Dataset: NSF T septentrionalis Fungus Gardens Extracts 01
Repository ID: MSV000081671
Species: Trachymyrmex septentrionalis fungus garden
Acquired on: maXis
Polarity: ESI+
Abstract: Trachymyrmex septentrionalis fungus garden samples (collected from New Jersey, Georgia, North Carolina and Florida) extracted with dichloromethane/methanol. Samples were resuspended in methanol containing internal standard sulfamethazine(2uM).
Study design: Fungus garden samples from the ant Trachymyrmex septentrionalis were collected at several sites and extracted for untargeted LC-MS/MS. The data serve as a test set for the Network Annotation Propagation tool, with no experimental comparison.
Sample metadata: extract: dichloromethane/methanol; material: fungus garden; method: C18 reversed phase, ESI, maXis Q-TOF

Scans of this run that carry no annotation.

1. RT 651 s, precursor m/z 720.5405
#Ion m/z  norm. int.
278.139  5
324.143  6
436.270  9
452.295  8
453.305  7
454.305  8
496.287  6
511.255  5
548.390  12
564.417  7
579.380  6
580.366  7
607.365  4
607.725  5
608.415  46
609.414  12
610.410  5
634.425  5
660.517  5
705.483  6
706.498  4
720.538  100

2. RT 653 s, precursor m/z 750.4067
#Ion m/z  norm. int.
709.380  100
710.384  42
711.380  55
712.383  16

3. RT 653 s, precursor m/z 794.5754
#Ion m/z  norm. int.
237.074  2
263.090  1
307.255  1
308.230  1
327.162  1
357.090  1
432.107  1
491.066  1
524.316  9
525.318  2
552.159  1
552.347  5
553.354  1
569.428  2
610.285  1
694.423  2
709.411  2
710.399  1
712.395  1
791.739  1
792.753  2
794.575  100

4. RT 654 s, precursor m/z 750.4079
#Ion m/z  norm. int.
709.380  100
710.383  46
711.379  54
712.382  14

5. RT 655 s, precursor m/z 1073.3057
#Ion m/z  norm. int.
223.077  11
239.092  13
281.055  11
282.047  11
285.014  16
299.064  46
303.019  10
355.072  79
356.069  100
357.066  13
359.033  43
360.023  14
361.028  20
371.104  65
372.118  13
373.095  24
415.036  23
429.088  81
430.088  14
431.088  36
445.126  79
446.127  17

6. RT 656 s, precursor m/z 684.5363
#Ion m/z  norm. int.
179.034  7
189.165  7
195.066  7
221.050  30
239.055  100
239.094  8
240.059  22
241.074  14
245.177  8
257.066  8
258.070  7
259.084  7
277.113  10
295.113  17
334.308  9
362.342  7
371.322  7
479.234  7
565.346  15
601.402  7
657.467  7
669.406  16

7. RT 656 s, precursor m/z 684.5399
#Ion m/z  norm. int.
175.149  7
179.998  6
193.055  9
195.063  9
221.042  40
222.049  7
239.056  100
257.065  17
295.116  15
296.122  7
336.220  8
352.277  6
419.196  6
453.222  9
465.226  6
523.473  10
545.449  7
577.409  6
591.370  8
664.470  7
682.708  8
684.532  14

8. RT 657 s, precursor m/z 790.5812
#Ion m/z  norm. int.
227.126  17
267.221  12
348.175  14
351.204  12
371.100  12
372.123  16
376.172  19
392.193  16
418.025  17
506.322  21
507.333  16
509.378  11
618.428  25
619.424  16
650.305  13
674.466  14
709.406  17
712.383  14
786.581  57
787.580  57
788.601  55
790.584  100

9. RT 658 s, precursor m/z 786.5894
#Ion m/z  norm. int.
216.135  5
228.137  6
235.099  6
239.092  5
281.100  6
290.146  5
336.165  5
337.144  8
416.046  5
421.450  5
477.322  6
496.257  5
552.340  5
575.407  5
628.479  5
674.464  10
675.446  5
685.477  5
728.466  10
783.560  5
784.567  17
786.587  100

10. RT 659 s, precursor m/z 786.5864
#Ion m/z  norm. int.
205.087  4
279.085  5
291.153  3
297.095  4
309.150  3
319.131  3
332.179  3
342.236  4
353.185  3
377.172  3
481.276  4
549.452  4
575.382  3
621.429  3
672.461  9
674.467  3
674.791  3
676.461  6
678.451  4
783.895  6
784.571  19
786.586  100

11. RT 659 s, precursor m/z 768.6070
#Ion m/z  norm. int.
221.079  15
250.142  20
251.148  10
276.124  10
277.123  11
278.139  100
294.133  29
304.117  15
305.125  12
312.141  13
313.159  10
322.130  62
341.140  10
354.197  10
391.278  13
424.272  30
442.285  18
453.345  13
480.338  12
554.409  10
579.357  11
766.427  14

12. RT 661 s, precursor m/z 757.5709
#Ion m/z  norm. int.
173.081  4
225.054  4
231.117  6
237.085  6
282.057  4
313.198  4
314.218  3
317.214  8
321.296  5
341.727  4
355.072  5
423.368  3
440.248  3
515.383  14
524.477  3
645.455  18
646.453  11
650.607  3
703.511  3
712.390  5
713.372  3
757.567  100

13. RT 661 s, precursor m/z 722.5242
#Ion m/z  norm. int.
201.162  7
241.190  9
278.134  7
306.146  7
329.238  6
453.211  15
551.337  7
579.360  63
580.369  24
581.349  7
601.423  6
609.409  10
609.461  8
620.415  8
704.501  10
705.505  100
706.498  50
707.503  8
708.509  6
720.478  7
720.533  11
720.612  7

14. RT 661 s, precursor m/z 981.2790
#Ion m/z  norm. int.
225.043  28
239.095  47
240.097  21
281.048  21
286.999  17
299.064  79
341.018  17
355.069  100
357.080  18
359.027  74
362.029  16
415.033  32
416.051  28
417.028  21
429.089  40
430.088  67
431.101  34
475.001  16
475.996  17
489.048  18
503.109  36
504.106  18

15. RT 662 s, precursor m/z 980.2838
#Ion m/z  norm. int.
221.086  29
225.044  28
227.022  19
239.098  65
240.116  18
281.053  24
296.115  19
299.069  87
300.055  31
341.027  34
355.072  100
356.070  20
359.028  65
360.028  40
361.031  27
373.088  18
415.038  43
429.087  29
430.090  30
477.000  24
503.103  36
504.096  21

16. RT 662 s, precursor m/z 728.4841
#Ion m/z  norm. int.
228.147  6
239.065  9
260.254  10
274.192  6
283.118  7
305.148  7
335.254  9
342.995  8
395.249  6
450.260  9
473.370  9
475.289  6
475.332  7
510.700  11
585.505  6
602.404  6
612.460  7
710.498  11
725.491  9
726.418  6
726.473  20
728.478  100

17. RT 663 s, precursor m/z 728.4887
#Ion m/z  norm. int.
183.118  6
222.087  8
248.098  10
300.263  6
307.195  8
327.216  6
329.247  7
352.284  7
353.323  6
362.365  7
513.244  7
593.520  6
611.469  7
617.538  11
672.533  6
707.505  15
710.573  8
725.537  7
726.422  10
726.513  8
726.711  7
728.485  100

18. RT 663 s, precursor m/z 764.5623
#Ion m/z  norm. int.
250.144  16
271.107  16
318.130  9
361.028  10
404.234  10
438.275  14
447.297  11
453.222  13
476.292  10
508.316  12
523.506  9
577.537  10
579.357  15
580.364  10
590.444  11
679.465  19
705.503  46
706.505  36
707.517  11
728.488  11
750.554  10
764.563  100

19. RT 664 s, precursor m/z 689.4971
#Ion m/z  norm. int.
195.065  2
197.084  3
198.099  2
214.080  2
223.054  2
239.060  2
241.070  18
242.089  2
297.135  2
298.137  2
327.193  2
385.331  2
465.249  4
466.249  3
577.369  28
578.370  5
579.385  12
580.385  2
670.553  2
686.435  3
687.571  2
689.497  100

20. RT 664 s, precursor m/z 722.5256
#Ion m/z  norm. int.
215.051  7
253.165  6
259.237  6
322.209  5
327.072  15
377.181  7
407.367  5
453.217  22
579.361  40
580.356  19
580.408  6
581.377  8
661.469  5
703.481  27
705.504  100
705.590  6
706.500  70
707.500  15
708.500  5
718.740  7
719.543  5
720.541  6

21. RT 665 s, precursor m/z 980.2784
#Ion m/z  norm. int.
221.087  23
225.040  40
226.044  14
239.094  74
241.093  17
281.048  16
282.059  15
285.010  13
299.061  100
300.061  23
300.100  13
355.072  46
356.071  21
359.032  62
373.086  17
415.039  27
416.033  19
429.084  47
430.087  20
433.090  11
476.004  18
503.123  16

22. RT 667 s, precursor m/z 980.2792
#Ion m/z  norm. int.
221.087  16
225.042  32
239.098  29
285.012  13
295.101  19
299.062  41
300.057  33
301.058  20
313.115  20
314.126  13
341.022  17
342.016  23
355.075  100
357.069  14
359.028  30
360.030  21
415.040  26
429.089  29
430.094  20
489.042  15
503.115  27
504.108  15

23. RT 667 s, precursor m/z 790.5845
#Ion m/z  norm. int.
209.116  8
251.092  6
263.090  7
336.133  10
351.144  9
373.381  6
386.347  9
448.269  6
450.984  6
484.346  5
550.373  6
633.418  5
673.409  5
678.452  13
679.472  5
730.528  9
759.546  6
773.709  5
786.591  23
788.521  5
788.578  5
790.579  100

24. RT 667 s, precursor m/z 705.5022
#Ion m/z  norm. int.
229.123  15
243.209  18
272.110  13
322.160  14
327.080  23
355.065  14
420.428  16
453.224  67
454.224  40
462.281  17
565.340  22
579.354  80
580.358  46
581.365  18
593.378  13
606.371  14
645.487  15
685.433  24
691.488  15
702.575  22
703.483  37
705.510  100

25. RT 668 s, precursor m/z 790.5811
#Ion m/z  norm. int.
177.109  9
224.060  13
241.141  11
255.154  12
272.223  10
280.081  8
291.109  14
338.278  8
359.038  13
375.090  8
460.976  9
477.312  8
519.341  9
678.493  9
705.493  9
720.478  13
735.535  8
786.577  9
786.625  8
787.585  19
788.577  10
790.582  100

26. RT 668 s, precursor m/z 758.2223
#Ion m/z  norm. int.
221.084  14
225.044  25
239.095  33
281.051  29
299.062  100
300.063  26
301.059  17
341.017  26
342.019  11
344.977  14
355.069  41
356.071  10
357.067  8
359.029  65
360.027  20
361.027  12
415.037  49
416.038  18
417.035  10
429.090  28
430.089  7
503.105  10

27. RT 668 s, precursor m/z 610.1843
#Ion m/z  norm. int.
221.091  12
222.085  10
239.095  36
268.974  9
281.052  16
283.055  8
285.006  22
299.062  48
300.061  10
310.311  19
355.069  100
356.072  34
357.064  26
358.067  9
359.040  6
373.084  7
374.077  10
400.985  12
401.983  10
415.032  7
418.992  19
419.994  7

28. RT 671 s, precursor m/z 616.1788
#Ion m/z  norm. int.
227.034  24
239.093  39
268.998  26
282.050  31
286.008  38
287.009  42
299.060  29
300.061  26
301.060  52
305.025  33
346.972  27
347.975  29
355.081  22
356.068  50
357.070  55
358.068  100
359.083  23
375.079  22
419.995  37
420.981  18
421.009  22
421.985  22

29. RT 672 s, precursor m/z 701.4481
#Ion m/z  norm. int.
181.050  18
207.066  17
245.117  32
253.073  41
281.150  25
286.139  42
304.156  62
322.162  60
350.157  34
359.027  18
434.297  58
453.222  56
454.229  18
462.277  68
479.240  18
557.281  28
579.354  100
580.366  41
592.420  21
605.373  27
683.426  40
684.428  25

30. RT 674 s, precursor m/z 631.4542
#Ion m/z  norm. int.
186.944  13
211.088  17
223.061  13
283.044  11
285.038  12
299.062  12
303.026  9
355.073  15
356.063  21
435.318  13
469.320  9
495.042  10
519.114  10
555.333  11
563.305  9
563.467  100
563.569  10
564.478  20
565.472  13
628.573  11
629.458  32
629.550  11

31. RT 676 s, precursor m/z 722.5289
#Ion m/z  norm. int.
221.125  3
327.079  4
339.158  3
453.221  28
454.223  3
579.358  67
580.364  23
581.371  12
705.499  100
706.502  42
707.516  8

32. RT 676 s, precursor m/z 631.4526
#Ion m/z  norm. int.
207.035  12
213.149  10
220.205  7
268.974  7
302.061  13
308.285  7
315.273  9
356.080  8
360.030  9
374.077  7
376.321  9
446.353  7
499.312  11
563.464  36
564.468  23
566.468  6
574.519  8
589.440  8
600.423  12
629.453  100
629.561  12
631.459  9

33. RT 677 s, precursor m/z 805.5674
#Ion m/z  norm. int.
327.155  80
330.282  58
429.070  60
477.340  100
483.295  72
521.321  88
534.211  68
544.969  59
575.471  64
590.512  54
602.977  72
688.461  79
724.384  81
730.845  66
732.404  69
749.605  48
762.317  50
762.947  59
778.550  44
803.395  86
803.577  99
803.780  68

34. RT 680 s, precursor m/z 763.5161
#Ion m/z  norm. int.
197.103  14
281.054  18
351.218  16
371.251  17
382.242  15
409.269  19
425.309  14
447.296  35
454.231  14
487.322  17
495.271  24
554.896  20
579.360  21
580.368  33
608.396  13
664.315  38
666.312  14
679.469  33
705.498  100
706.505  61
707.509  19
761.559  15

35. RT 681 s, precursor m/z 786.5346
#Ion m/z  norm. int.
401.356  5
495.268  57
496.275  9
497.271  7
551.328  100
551.592  4
552.331  23
552.887  5
553.340  10
554.343  6
607.390  69
608.315  6
608.396  40
663.451  14
664.342  5
665.334  5
665.486  4
666.321  5
727.486  5
729.567  4
752.461  3
784.618  5

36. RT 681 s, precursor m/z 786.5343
#Ion m/z  norm. int.
390.279  8
439.200  22
440.220  10
495.267  83
496.269  14
497.271  7
503.371  8
538.994  8
551.327  100
552.330  50
553.335  9
554.338  6
607.397  85
608.400  54
609.393  12
610.414  14
648.264  7
663.450  67
664.439  18
664.471  16
665.445  7
666.313  8

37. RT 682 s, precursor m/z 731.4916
#Ion m/z  norm. int.
219.174  10
495.281  9
496.276  12
551.325  24
607.391  17
647.423  50
648.423  21
649.438  21
662.453  17
663.459  17
686.435  54
687.442  100
688.450  14
692.418  15
692.897  10
705.353  9
720.383  20
721.388  20
724.383  9
727.479  29
728.487  54
729.527  16

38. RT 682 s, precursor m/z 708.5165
#Ion m/z  norm. int.
439.206  14
453.213  19
454.221  15
495.268  62
496.275  20
551.332  100
552.341  50
553.333  15
579.362  42
580.367  28
591.362  14
607.389  93
608.393  42
609.398  19
647.431  39
648.412  15
663.456  27
664.325  12
664.459  15
688.432  17
705.505  30
706.502  37

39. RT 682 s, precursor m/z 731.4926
#Ion m/z  norm. int.
219.181  12
386.227  9
551.339  12
647.431  33
648.427  13
662.442  10
662.488  17
663.455  20
665.329  8
685.435  9
686.446  61
687.440  100
688.437  14
691.415  15
691.921  10
720.383  24
721.377  15
722.397  14
723.373  13
727.485  23
728.494  64
729.495  36

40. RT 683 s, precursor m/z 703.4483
#Ion m/z  norm. int.
230.104  4
281.055  5
327.081  8
341.176  4
359.041  4
429.283  3
441.304  5
453.225  11
495.277  3
506.366  3
551.336  8
579.357  33
580.370  9
648.417  5
685.268  4
685.441  100
686.438  45
687.447  9
688.468  7
701.418  5

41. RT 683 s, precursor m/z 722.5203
#Ion m/z  norm. int.
439.202  5
453.210  4
495.266  68
496.273  20
551.328  100
552.334  41
579.359  12
607.390  78
608.394  27
609.401  8
663.456  25
664.453  7
665.461  4
685.435  55
686.434  4
705.499  26
706.501  9
707.507  5

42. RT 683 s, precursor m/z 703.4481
#Ion m/z  norm. int.
268.983  6
283.260  6
327.073  18
328.076  7
328.121  5
331.175  5
355.067  5
360.039  5
429.105  5
435.312  6
453.216  44
453.266  7
454.220  6
495.267  5
559.516  7
563.367  6
579.361  55
580.367  15
685.437  100
686.439  43
687.445  13
701.436  5

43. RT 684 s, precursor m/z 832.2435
#Ion m/z  norm. int.
221.085  12
239.096  35
267.002  14
281.051  10
285.009  8
299.062  48
300.065  12
301.061  11
341.022  9
346.976  7
355.070  100
356.072  34
357.069  15
359.027  20
360.031  10
415.039  27
416.034  17
417.031  9
418.996  7
429.098  11
431.112  6
685.436  7

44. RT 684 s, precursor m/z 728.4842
#Ion m/z  norm. int.
685.434  100
686.438  51
687.442  14
728.488  45

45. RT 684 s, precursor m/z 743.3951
#Ion m/z  norm. int.
177.159  9
196.005  6
495.261  10
525.359  7
551.326  14
552.323  10
607.398  18
608.395  11
652.478  5
658.590  6
661.510  7
663.443  6
675.494  6
685.433  100
685.559  6
686.442  73
687.448  41
688.259  8
703.427  9
713.548  6
713.935  7
741.517  35

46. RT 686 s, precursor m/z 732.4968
#Ion m/z  norm. int.
331.256  12
389.273  9
415.247  11
460.978  9
546.185  12
551.336  38
590.314  13
607.392  43
608.396  11
615.510  10
619.386  11
633.411  10
662.449  12
670.477  11
688.434  12
689.445  19
720.374  15
721.391  10
728.485  100
729.490  86
730.507  42
730.835  14

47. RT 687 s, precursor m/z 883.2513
#Ion m/z  norm. int.
176.115  7
184.100  13
209.114  9
217.103  100
217.139  6
218.105  14
240.148  6
418.289  6
520.354  5
576.430  8
577.535  9
640.080  6
667.497  9
685.525  6
686.445  10
686.542  6
772.935  7
825.579  8
827.713  12
845.017  4
880.449  6
881.625  8

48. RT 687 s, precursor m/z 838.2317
#Ion m/z  norm. int.
239.099  40
240.095  28
241.090  29
242.094  32
281.053  23
283.052  21
285.011  28
299.063  42
300.064  46
301.064  23
355.072  100
356.070  98
357.069  68
358.069  30
359.028  28
359.066  16
360.031  21
361.027  27
373.083  19
415.035  38
416.039  20
417.036  27

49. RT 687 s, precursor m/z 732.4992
#Ion m/z  norm. int.
233.189  8
255.209  6
299.233  5
371.227  6
449.203  6
551.326  5
558.272  6
579.363  5
607.375  7
619.390  10
621.387  8
633.397  5
654.587  7
663.443  11
674.988  7
688.439  11
716.716  7
728.490  85
729.493  100
730.488  35
730.590  9
730.769  5

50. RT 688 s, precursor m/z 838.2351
#Ion m/z  norm. int.
221.083  16
239.093  24
240.099  12
285.010  22
299.060  57
300.068  15
301.059  64
341.021  14
343.012  14
355.068  87
356.071  53
357.067  100
358.071  31
359.068  26
360.028  14
361.032  18
362.025  16
415.036  18
416.038  18
417.040  17
418.030  13
431.081  15

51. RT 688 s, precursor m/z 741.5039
#Ion m/z  norm. int.
259.240  5
264.973  5
271.247  7
277.143  5
297.203  5
302.163  5
321.306  6
325.074  5
325.315  14
404.247  6
445.401  5
464.244  5
551.357  5
577.523  4
615.389  6
685.435  22
686.426  9
713.549  7
720.510  4
738.409  7
739.454  8
741.509  100

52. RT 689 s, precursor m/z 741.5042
#Ion m/z  norm. int.
173.143  4
199.155  5
269.191  5
269.246  14
302.253  4
323.296  5
331.208  5
336.279  4
391.274  6
418.224  5
429.291  6
463.228  4
490.380  4
563.357  4
595.399  5
621.407  8
624.415  4
659.503  5
673.485  5
685.430  12
738.562  5
741.504  100

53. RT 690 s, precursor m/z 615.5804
#Ion m/z  norm. int.
281.173  9
311.097  10
361.388  12
373.005  10
379.294  12
408.150  7
475.329  10
541.982  10
559.520  5
559.938  5
560.505  7
596.499  10
615.575  100

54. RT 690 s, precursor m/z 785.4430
#Ion m/z  norm. int.
191.088  12
203.122  14
215.019  20
281.154  10
313.199  15
338.102  12
480.215  14
552.319  9
573.358  11
591.368  25
607.399  16
619.376  14
705.501  10
727.484  100
728.485  79
729.461  10
751.916  14
753.772  16
757.502  12
783.188  9
783.726  19
783.870  18

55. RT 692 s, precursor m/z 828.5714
#Ion m/z  norm. int.
207.032  5
221.081  18
225.042  16
239.095  54
240.096  7
267.002  7
281.052  18
283.032  7
285.013  13
299.061  54
300.063  8
303.012  5
344.977  6
355.070  100
356.071  19
359.026  26
373.080  10
415.039  26
419.002  5
429.090  14
430.090  7
489.056  21

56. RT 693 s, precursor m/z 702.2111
#Ion m/z  norm. int.
178.127  11
223.063  20
246.187  11
253.150  12
285.012  29
327.078  63
332.296  11
359.029  26
375.095  14
387.231  12
431.109  19
453.225  81
454.268  14
462.292  12
577.489  22
578.491  22
579.357  100
589.493  13
689.446  12
698.955  11
699.574  15
700.569  14

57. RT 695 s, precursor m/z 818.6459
#Ion m/z  norm. int.
233.155  13
311.324  10
351.227  9
392.268  12
393.270  8
419.241  11
429.297  11
546.384  9
595.390  8
621.434  21
653.466  12
661.539  8
662.567  12
663.536  9
705.509  21
706.525  32
706.619  10
707.492  13
743.560  13
781.312  14
816.626  11
818.651  100

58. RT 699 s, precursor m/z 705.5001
#Ion m/z  norm. int.
225.040  20
247.131  14
251.045  19
287.007  13
299.055  19
301.057  10
303.026  15
303.062  10
327.076  21
328.077  11
343.011  10
355.070  32
453.158  10
453.215  65
454.223  28
503.321  12
518.228  9
577.486  20
579.356  100
580.363  46
589.485  10
705.501  64

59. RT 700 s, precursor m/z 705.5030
#Ion m/z  norm. int.
198.048  12
285.011  11
327.083  13
328.085  7
361.028  11
371.100  10
377.199  9
380.064  9
414.768  11
453.221  48
454.223  8
456.229  10
481.381  7
487.278  8
517.476  10
577.480  14
578.479  11
579.360  100
580.363  26
581.372  9
607.380  8
705.509  68

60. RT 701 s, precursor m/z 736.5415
#Ion m/z  norm. int.
242.130  17
261.257  13
371.241  15
453.211  16
454.220  18
474.375  14
538.479  15
577.492  16
579.350  23
593.373  76
594.376  11
613.462  12
635.504  12
678.417  14
679.334  17
700.487  17
719.508  100
719.575  19
720.522  41
733.432  11
733.507  17
734.750  12

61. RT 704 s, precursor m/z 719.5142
#Ion m/z  norm. int.
295.023  10
310.113  11
327.074  12
356.066  12
377.190  19
403.983  12
411.337  10
439.213  13
447.162  10
453.210  39
454.220  16
461.211  10
548.400  12
551.321  17
579.359  100
580.365  26
593.377  16
603.536  14
604.531  13
705.491  84
706.520  11
719.516  41

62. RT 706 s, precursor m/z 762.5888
#Ion m/z  norm. int.
173.154  13
216.131  10
299.057  12
344.178  10
382.218  11
420.297  11
492.332  13
494.343  17
520.331  18
546.027  11
579.346  11
606.469  22
650.461  34
651.462  21
706.506  19
739.509  12
749.527  9
759.624  14
760.040  17
760.532  10
760.596  10
762.590  100

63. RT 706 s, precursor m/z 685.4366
#Ion m/z  norm. int.
207.030  10
225.091  9
267.008  11
296.101  7
324.301  8
331.212  13
341.014  20
355.062  24
356.071  14
359.023  42
361.031  9
401.198  9
404.978  8
407.291  7
429.099  7
432.111  8
447.295  16
474.984  9
495.830  9
510.459  8
615.436  9
685.438  100
